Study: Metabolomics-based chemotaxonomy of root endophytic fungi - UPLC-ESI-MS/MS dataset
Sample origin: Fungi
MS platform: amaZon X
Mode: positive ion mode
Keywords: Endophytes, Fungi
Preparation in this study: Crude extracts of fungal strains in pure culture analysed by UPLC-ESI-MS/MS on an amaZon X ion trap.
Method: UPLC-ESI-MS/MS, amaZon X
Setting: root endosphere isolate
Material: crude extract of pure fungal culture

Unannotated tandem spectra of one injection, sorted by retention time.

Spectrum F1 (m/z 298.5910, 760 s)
strong (>30%): 279.174 203.021 198.022 270.232 275.179 281.198 244.993 268.232
medium (5-30%): 215.267 241.085 131.116 227.241 189.022 243.959

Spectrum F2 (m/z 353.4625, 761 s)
strong (>30%): 165.009 335.327 336.141 335.064 311.142 297.147 193.928 334.136 340.082 341.118 326.365 307.214
medium (5-30%): 185.145 319.322

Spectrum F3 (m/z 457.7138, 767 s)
strong (>30%): 366.444
medium (5-30%): 367.406 212.202
weak (<5%): 439.331 213.186

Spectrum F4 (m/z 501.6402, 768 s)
strong (>30%): 482.346 483.279 419.183 484.345
medium (5-30%): 456.387 421.239 459.083 457.188 443.308 484.057 394.193 420.192 485.062 455.046

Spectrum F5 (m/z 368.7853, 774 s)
strong (>30%): 351.209
medium (5-30%): 352.224 323.209 324.219 215.268 210.937 325.240 201.049 313.140
weak (<5%): 203.125 269.185 350.417 285.072

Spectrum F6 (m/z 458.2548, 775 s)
strong (>30%): 438.291 439.277 366.390 399.224 441.205 315.126 397.491 377.221 398.311 421.176 200.192 413.205 367.370
medium (5-30%): 311.319

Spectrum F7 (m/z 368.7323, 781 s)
strong (>30%): 324.270 351.198 350.311
medium (5-30%): 285.193 325.356 313.164 297.141 292.272 257.991 161.025 229.090 239.082 234.147 321.116

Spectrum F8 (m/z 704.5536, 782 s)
strong (>30%): 364.177 591.279
medium (5-30%): 477.247 365.181 592.281 232.061 685.402 382.194 684.264 478.308 593.247 495.223 659.415
weak (<5%): 675.369

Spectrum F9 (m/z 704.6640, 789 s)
strong (>30%): 364.153 591.269 477.256
medium (5-30%): 365.175 592.306 685.388 232.104 684.403 702.375 687.346 669.332 577.288 573.435 478.206

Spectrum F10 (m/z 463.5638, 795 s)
strong (>30%): 355.197
medium (5-30%): 356.186 445.314 446.240 447.187 419.141 427.289 405.255 152.951 444.284
weak (<5%): 372.803 417.087 418.946 391.293

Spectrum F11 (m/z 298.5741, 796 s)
strong (>30%): 279.104 102.866 256.238 279.348 197.209 289.960 296.772 237.209 280.178 128.991 186.235 163.081
medium (5-30%): 152.959 270.990

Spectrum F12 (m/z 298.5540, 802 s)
strong (>30%): 213.002 253.125 279.203 229.151 291.084
medium (5-30%): 242.210 241.178 279.866 240.272 256.928 191.239 147.053 270.333 255.958
